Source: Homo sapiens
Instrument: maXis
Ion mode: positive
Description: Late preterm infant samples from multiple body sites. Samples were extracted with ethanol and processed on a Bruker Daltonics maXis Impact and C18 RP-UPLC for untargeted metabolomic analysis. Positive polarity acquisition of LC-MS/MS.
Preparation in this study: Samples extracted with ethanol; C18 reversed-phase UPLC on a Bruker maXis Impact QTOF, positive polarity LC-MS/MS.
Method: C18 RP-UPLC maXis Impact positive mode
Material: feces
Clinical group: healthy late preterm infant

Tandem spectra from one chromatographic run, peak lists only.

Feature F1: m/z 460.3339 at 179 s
high, > 40 %: 305.1055,249.0769 | mid, 10–40 %: 231.0650,287.0949,458.2072,440.1981,133.0929,247.0971,89.0629,213.0541,306.1100,177.1216,184.0843,229.1069 | low, ≤ 10 %: 415.2737,229.0863,460.3318,149.0670,441.2035,250.0854,232.0668,283.1618,288.1055,221.1467,193.0776,183.1001,211.0746,328.1197

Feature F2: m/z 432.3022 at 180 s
high, > 40 %: 133.0920,89.0643 | mid, 10–40 %: 177.1202,415.2747,249.0776,231.0645 | low, ≤ 10 %: 134.0958,90.0670,151.0451,261.1278,221.1488,87.0467,178.1221,213.0537,107.0751,275.0914,215.0356,243.0635,416.2778,250.0817,131.0761,232.0684,371.2472,181.0584,195.1329,239.1362,135.1054

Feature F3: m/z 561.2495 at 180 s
high, > 40 %: 387.1518,249.0764 | mid, 10–40 %: 231.0652,388.1538,213.0525 | low, ≤ 10 %: 337.1214,250.0812,405.1623,389.1593,232.0686,267.0888

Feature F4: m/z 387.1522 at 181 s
high, > 40 %: 231.0648,249.0763 | mid, 10–40 %: 213.0541 | low, ≤ 10 %: 195.0414,250.0807,232.0683,211.1047,387.1564,193.0482,140.0748,247.0403,385.2428,189.0562,214.0581

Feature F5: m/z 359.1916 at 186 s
high, > 40 %: 163.0831,105.0380,235.0974,217.0858 | mid, 10–40 %: 233.0806,199.0750,215.0692,151.0831,189.1041 | low, ≤ 10 %: 215.0363,149.0690,221.0881,137.0684,213.1365,164.0865,161.1057,181.0619,218.0901,197.0557,161.0692,121.0729,285.1281,207.1068,200.0821,234.0766,216.0716,116.0744,165.0993

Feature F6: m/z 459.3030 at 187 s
high, > 40 %: 89.0640,133.0924 | mid, 10–40 %: 177.1208 | low, ≤ 10 %: 87.0497,233.0945,251.1410,149.0653,285.0804,90.0682,297.1260,249.0783,457.2275,207.1102,457.2841,249.1319,253.1565,215.1481,221.1463,299.1285,215.0705,134.1014

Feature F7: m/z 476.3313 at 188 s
high, > 40 %: 229.1075,184.0847,89.0640,260.1263,133.0925 | mid, 10–40 %: 177.1198,183.1001,233.0910,188.0806,203.0662,267.1696,261.1309,123.1229,249.0832,216.1327,130.0718,171.0878 | low, ≤ 10 %: 103.0439,230.1097,185.0851,265.1581,87.0473,265.1203,221.1493,134.0949,474.2613,148.0668,99.0486

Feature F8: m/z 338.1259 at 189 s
high, > 40 %: 116.0762,323.2118 | mid, 10–40 %: 277.2050,338.1263,181.0575,197.1366,86.1005,70.0690,305.2040,149.0225,167.0790,136.0836,131.0066,105.0346,277.1528,177.1479,121.0703 | low, ≤ 10 %: 249.1718,175.1292,84.0485,151.0580,123.0850,215.0323,135.0867,151.0833,291.0588,98.9794,223.1171

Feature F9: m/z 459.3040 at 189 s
high, > 40 %: 215.1496 | mid, 10–40 %: 243.1467,116.0768,99.0490,89.0642,197.1376,181.0577 | low, ≤ 10 %: 216.1524,133.0932,249.0845,86.1021,233.0908,72.0823,244.1539,249.1246,102.0616,342.2106,247.1072,225.1318,170.1287,266.1004,299.1277,222.1198,129.0741,117.0615,457.2179

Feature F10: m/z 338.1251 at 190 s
high, > 40 %: 338.1268,116.0765,197.1402,105.0394,86.1016,233.0823 | mid, 10–40 %: 232.0828,84.0493,121.0714,323.2154,181.0613,244.0290,70.0689,215.0316,149.0170,150.9920,217.1067,159.0874,215.0696,295.1841,151.0154,198.1400,277.1982,303.1555,163.0878,281.0502,247.1257,336.2108

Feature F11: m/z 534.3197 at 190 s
high, > 40 %: 213.1340 | mid, 10–40 %: 291.1351,214.1377,116.0764 | low, ≤ 10 %: 337.1197,267.1703,181.1075,70.0692,209.1007,86.1006,211.1538,326.2241,292.1375,183.1586,195.1106,293.1472,265.1145,229.1089

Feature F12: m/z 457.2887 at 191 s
high, > 40 %: 215.1492 | mid, 10–40 %: 243.1465,116.0763,197.1378,216.1527 | low, ≤ 10 %: 86.1009,225.1326,89.0655,267.1676,72.0849,317.1210,244.1490,129.0718,105.0369,251.1397,181.0574,249.0796,170.1194,102.0594,455.2395,245.0830,233.0887

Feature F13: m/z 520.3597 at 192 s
high, > 40 %: 133.0925,89.0643,177.1210 | mid, 10–40 %: 503.3314 | low, ≤ 10 %: 134.0959,221.1480,337.1199,504.3330,267.1709,291.1328,178.1242,265.1780,87.0484,131.0777,459.3048,265.1187,90.0688,283.1892,279.1341,281.1529

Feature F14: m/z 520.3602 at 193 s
high, > 40 %: 133.0925,89.0645 | mid, 10–40 %: 177.1211,503.3326 | low, ≤ 10 %: 337.1203,221.1497,134.0957,87.0483,267.1710,131.0763,90.0678,178.1247,175.1057,504.3375,291.1370,295.1656,265.1723,459.3047,265.1175,239.1596,520.3674,283.1891,307.1635

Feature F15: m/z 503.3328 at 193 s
high, > 40 %: 89.0648,133.0918 | mid, 10–40 %: 177.1209,265.1550,261.1233,134.0950,87.0476 | low, ≤ 10 %: 500.2282,233.0900,265.1198,337.1272,291.1313,267.1659,215.0338,251.1391,243.1300,323.1624,131.0764,116.0761,127.0474,275.1021,181.0600

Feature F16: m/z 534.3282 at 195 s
high, > 40 %: 213.1351 | mid, 10–40 %: 214.1376,307.1678 | low, ≤ 10 %: 337.1222,181.1049,103.0445,70.0700,116.0754,133.0927,209.1028,86.1013,211.1548,323.1631,291.1345,326.2237,87.0482,305.1509,267.1689,195.1100,481.2852,293.1510,183.1610,338.1270,89.0644,265.1566,261.0822,181.0569,308.1660

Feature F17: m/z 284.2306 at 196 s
high, > 40 %: 70.0699,112.0927 | mid, 10–40 %: 181.0596,123.0479,265.1582 | low, ≤ 10 %: 137.0681,236.1410,282.1493,179.0080,71.0699,97.0700,189.1042,125.0668,161.1059,167.0823,185.0569,237.0344,125.1007,215.0344,111.0864,149.0209,246.1310,119.0907,149.0686,251.1345,197.0227,151.1205,91.0595

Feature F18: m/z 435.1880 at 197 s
high, > 40 %: 181.0593,167.0786 | mid, 10–40 %: 233.0945,181.1069,107.0546,116.0791,153.0636,182.0616,187.0874 | low, ≤ 10 %: 201.0671,433.2526,209.1045,417.1698,121.0710,147.0517,387.1634,204.1147,145.0749,229.0838,232.1082,355.1403,168.0743,218.0770,219.0785,205.0982,234.1000,251.1350,70.0699

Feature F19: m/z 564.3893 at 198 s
high, > 40 %: 133.0927,89.0644,177.1213 | mid, 10–40 %: 547.3625 | low, ≤ 10 %: 337.1208,221.1495,134.0957,175.1057,548.3642,87.0492,265.1806,131.0763,90.0678,178.1244,564.3897,307.1684,249.1247,365.1527,309.2072,107.0767,181.0594

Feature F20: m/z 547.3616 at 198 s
high, > 40 %: 133.0930,89.0642,337.1222 | mid, 10–40 %: 177.1223,87.0492 | low, ≤ 10 %: 338.1252,134.0962,233.0875,285.1444,307.1654,181.0575,323.1613,131.0782,221.1518,267.1738,319.1227,167.0809,249.1263,365.1612,107.0747,178.1269,545.2404,265.1550,301.1107,265.1739,90.0672,175.1046,181.0946

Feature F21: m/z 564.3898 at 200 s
high, > 40 %: 133.0926,249.1251,267.1700,89.0651,319.1195,337.1230,177.1218 | mid, 10–40 %: 321.1485,323.1632,307.1678,547.3623,301.1458,251.1380,365.1559,221.1478,263.0905,181.0590,87.0487,261.0554,301.1061,103.0435,320.1279,322.1562,250.1319,307.1391 | low, ≤ 10 %: 175.1047,317.0882,279.1791

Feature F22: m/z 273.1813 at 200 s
high, > 40 %: 273.1814 | mid, 10–40 %: 151.0785,105.0754 | low, ≤ 10 %: 203.0694,105.0404,131.0078,149.0201,133.1065,147.1251,271.1750,121.0733,157.1089,125.1026,160.0811,149.0656,147.0864,263.0969,91.0602,231.0740,107.0899,207.1531,111.0876,215.0323

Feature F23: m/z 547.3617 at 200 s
high, > 40 %: 267.1701,337.1226,307.1687 | mid, 10–40 %: 319.1224,301.1112,89.0646,545.2976,133.0939,263.0957,99.0493,305.1530,245.0867,213.1342,268.1736,338.1245,301.1463,303.1064 | low, ≤ 10 %: 302.1167,545.2446,283.1353,117.0595,267.1136,207.0728,227.1765,303.1365,151.0470,299.0877,181.0587

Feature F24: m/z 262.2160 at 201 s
high, > 40 %: 151.1189,109.1070,123.0872,209.1645 | mid, 10–40 %: 133.1088,149.1407,105.0400,107.0893,99.0844,191.1533,197.0224,173.1411,125.1021,215.0338,169.1331,127.1183,135.0884,97.0701,109.0695,93.0756,111.0864,127.0797,141.0982,131.0933,137.1024,149.1047,167.1505,119.0920

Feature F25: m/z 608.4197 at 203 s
high, > 40 %: 133.0930,89.0649,267.1713,177.1217 | mid, 10–40 %: 591.3918 | low, ≤ 10 %: 221.1497,608.4210,365.1565,592.3960,134.0970,87.0489,268.1729,175.1053,178.1251,265.1772,131.0773,90.0681,309.2090,337.1257,367.1903,547.3627

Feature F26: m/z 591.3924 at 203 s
high, > 40 %: 133.0930,89.0648 | mid, 10–40 %: 177.1214,267.1716,275.1046 | low, ≤ 10 %: 337.1203,221.1533,351.1934,349.1779,87.0499,175.1061,131.0784,346.1354,145.1406,365.1591,181.0608,303.1371,268.1708,293.1496,301.1478,275.1419,589.2665,134.0963,276.1066,178.1270,591.3944,343.1629,589.3325

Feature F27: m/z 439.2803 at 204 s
high, > 40 %: 116.0768 | mid, 10–40 %: 197.1398,72.0855 | low, ≤ 10 %: 70.0697,129.0739,225.1373,215.1495,86.1019,117.0789,301.1473,198.1411,437.2500,267.1698,296.2125,216.1544,84.0499,181.0588

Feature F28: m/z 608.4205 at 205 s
high, > 40 %: 267.1716 | mid, 10–40 %: 365.1568,133.0933,268.1754 | low, ≤ 10 %: 89.0655,177.1226,367.1943,291.1374,591.3948,337.1211,366.1596,285.1475,103.0436,349.1776,293.1532,363.1595,365.2145,265.1577,367.1663,307.1672,181.0614

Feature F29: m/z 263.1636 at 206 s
high, > 40 %: 125.1031,97.1065,107.0909 | mid, 10–40 %: 83.0905,189.1236,227.1395,171.1104,81.0742,135.0877,153.0985,209.1667,79.0589,245.1522,151.1202,123.0877,133.1076 | low, ≤ 10 %: 109.1075,126.1064,105.0757,99.0499,111.0869,93.0748,143.1151,95.0916,91.0594,83.0549,117.0757,245.0807

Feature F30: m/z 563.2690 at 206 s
high, > 40 %: 319.1244 | mid, 10–40 %: 301.1132,263.0952,247.1084,245.0835,320.1270,337.1229 | low, ≤ 10 %: 267.1716,563.2678,302.1165,321.1343,227.0730,281.1040,285.1460,264.0984,338.1275,305.1516,248.1142,261.0567

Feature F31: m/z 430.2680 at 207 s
high, > 40 %: 216.1349 | mid, 10–40 %: 159.0730,245.0821,319.1230,123.1249,247.1002,115.0457,301.1489,263.0955,217.1356,99.0500 | low, ≤ 10 %: 430.2716,102.0970,149.0679,147.0886,427.2837,181.0610,301.1115,243.1110,233.0836,261.1252,84.0891,203.0712,258.0911,165.1383,123.0863,229.0897,319.0745

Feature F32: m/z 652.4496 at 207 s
high, > 40 %: 133.0931,337.1235,89.0648,177.1221 | mid, 10–40 %: 635.4213,338.1270,652.4467,221.1515 | low, ≤ 10 %: 134.0962,636.4260,87.0493,175.1063,178.1259,265.1783,339.1309,131.0771,307.1732,309.2090,353.2362,393.2085,90.0685

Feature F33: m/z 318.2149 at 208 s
high, > 40 %: 149.0678,150.0717,167.0435,105.0395 | mid, 10–40 %: 106.0425,99.0502,133.0936,147.0526,241.1099,165.0301 | low, ≤ 10 %: 73.0332,151.0723,256.1080,226.0843,89.0643,283.1238,255.1290,71.0545,155.1155,123.0507,137.1012,121.0727,193.0970,183.1141,95.0541,231.0723,97.0705,197.0249

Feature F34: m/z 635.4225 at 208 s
high, > 40 %: 133.0939,89.0649 | mid, 10–40 %: 321.1497,177.1217,291.1366,323.1635,337.1241 | low, ≤ 10 %: 267.1743,365.1570,351.1968,322.1501,353.2148,307.1727,134.0969,87.0495,319.1346,175.1062,323.2010,221.1527,393.2112,321.1879,339.2013,319.1689,107.0778,117.0982,90.0594,131.0779,365.2177

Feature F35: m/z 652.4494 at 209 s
high, > 40 %: 337.1240 | mid, 10–40 %: 338.1273,133.0927,89.0649 | low, ≤ 10 %: 177.1214,307.1684,635.4221,351.1971,339.1301,337.1783,353.2187,367.2293

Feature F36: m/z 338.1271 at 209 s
high, > 40 %: 338.1296,121.0721 | mid, 10–40 %: 321.2048,181.0509,107.0914,109.0696,149.1047,293.1985,98.9823,105.0408,163.0369,319.2185,321.1386,207.0688,265.1573,189.0547,281.1539,315.1754,131.0891,173.0915,234.1589

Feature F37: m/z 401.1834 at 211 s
high, > 40 %: 211.1060 | mid, 10–40 %: 167.0793,383.1850,217.0977 | low, ≤ 10 %: 212.1089,247.1142,229.1045,315.1051,249.1082,245.0848,330.1289,337.1793,355.1919,399.2164,159.0891,231.0981,263.0939,381.2000,205.0945,213.1126,384.1900,271.1120,373.2003,291.1154,107.0541,339.1969

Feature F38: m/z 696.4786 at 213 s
high, > 40 %: 133.0933,89.0645 | mid, 10–40 %: 177.1225,511.2531,679.4495,395.2267,509.2382,696.4820 | low, ≤ 10 %: 323.1379,549.1892,381.2124,175.1062,680.4539,221.1497,134.0980,131.0771,351.1969,415.1903,512.2530,263.0949,87.0500,265.1801,325.1824,337.1244,513.2620,383.2241,353.2363,409.2446

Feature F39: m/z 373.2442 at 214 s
high, > 40 %: 135.1245,211.1815,193.1695,109.1076,175.1584 | mid, 10–40 %: 137.1036,151.1571,133.1086,151.1204,119.0924,95.0916,123.0875,194.1737 | low, ≤ 10 %: 107.0913,121.1083,153.1368,212.1843,136.1277,149.1404,165.1731,109.0716,123.1236,110.1114,139.1193,149.0688,176.1615,152.1592,81.0756

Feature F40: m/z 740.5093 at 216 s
high, > 40 %: 133.0936,177.1227,89.0651 | mid, 10–40 %: 723.4830,740.5060,498.2314,268.1125,221.1508 | low, ≤ 10 %: 107.0553,501.2401,498.7296,87.0483,131.0772,429.1764,178.1261,724.4827,175.1080,134.0976,90.0688,265.1798,353.2346,309.2085,281.1743,187.1233,725.4891,397.2688,117.0995,517.2125

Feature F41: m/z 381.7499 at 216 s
high, > 40 %: 89.0642,133.0943,251.0956,107.0549,177.1231,240.1275,277.1148,359.2086,207.0663,379.2322 | mid, 10–40 %: 363.2002,321.1413,379.1977,163.0360,380.1980,218.1092,365.1667,380.2316,233.0877,263.0926,196.0999,219.1163,365.2122,309.1210,231.1085,225.0578,262.1381,379.1628

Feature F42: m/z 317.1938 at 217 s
high, > 40 %: 149.0683,107.0554,105.0394 | mid, 10–40 %: 133.0726,150.0722 | low, ≤ 10 %: 147.0889,108.0584,187.1220,145.0723,161.1052,106.0424,105.0752,121.0719,245.0833

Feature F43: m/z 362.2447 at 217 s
high, > 40 %: 345.2007,105.0392,163.0857,233.1062 | mid, 10–40 %: 346.2060,164.0870,167.0802,273.1435,247.1217,255.1285 | low, ≤ 10 %: 205.0743,317.2050,234.1081,219.0855,245.0807,263.1015,125.0685,200.1063,137.1054,243.1196,301.1119,149.0718,197.0218,97.1080,261.1378,173.1459,134.0675,163.1224

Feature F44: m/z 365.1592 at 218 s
high, > 40 %: 363.2138 | mid, 10–40 %: 345.2023,233.1047,365.1591 | low, ≤ 10 %: 346.2039,167.0806,247.1258,219.0881,234.1062,347.2087,349.2206,105.0385,205.0717,233.1688,220.0961,263.0957,317.2025,309.1880

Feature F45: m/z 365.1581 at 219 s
high, > 40 %: 363.2126,365.1610 | mid, 10–40 %: 345.2003,167.0804,233.1027,263.0969,149.0679,346.2031,105.0400,215.0340,317.2058,362.2560,234.1120,349.2181,347.2148,125.0681,257.1202 | low, ≤ 10 %: 219.0934,345.1552,163.0840,135.0901,164.0855,72.0855,331.2083,125.0975,247.1242,147.1218,151.1221

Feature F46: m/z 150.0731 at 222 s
high, > 40 %: 105.0417 | mid, 10–40 %: 95.0556,77.0443 | low, ≤ 10 %: 106.0452

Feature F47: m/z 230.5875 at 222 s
high, > 40 %: 105.0408,149.0697,215.0376 | mid, 10–40 %: 197.0255,179.0138,95.0554 | low, ≤ 10 %: 161.0020,106.0441,150.0730,77.0441,216.0404,198.0288,163.0386,181.0497

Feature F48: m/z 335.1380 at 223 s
high, > 40 %: 230.0859,105.0406,215.0372,285.0840 | mid, 10–40 %: 197.0256,267.0722,179.0136,163.0388,149.0698,207.0681,181.0506,161.0020 | low, ≤ 10 %: 225.0801,145.0269,106.0442,249.0612,286.0869,216.0411,231.0885,268.0757,233.0484,198.0297,95.0556,77.0443,119.0096,150.0728

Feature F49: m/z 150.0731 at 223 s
high, > 40 %: 105.0421 | mid, 10–40 %: 95.0558,77.0443 | low, ≤ 10 %: 106.0456,96.0592

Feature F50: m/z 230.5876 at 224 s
high, > 40 %: 105.0409,215.0372,149.0699,197.0257 | mid, 10–40 %: 179.0138,161.0015,95.0557,106.0439 | low, ≤ 10 %: 77.0446,150.0733,216.0407,163.0390,198.0291,119.0088,181.0502,145.0274,180.0162,117.0089

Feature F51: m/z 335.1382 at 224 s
high, > 40 %: 230.0859,105.0406,215.0372,285.0841 | mid, 10–40 %: 197.0253,267.0721,179.0137,163.0386,149.0695,181.0505,207.0683,225.0797,161.0022 | low, ≤ 10 %: 145.0269,106.0446,249.0604,286.0880,216.0399,268.0747,231.0895,233.0491,95.0557,150.0732,198.0290,77.0443,232.0841
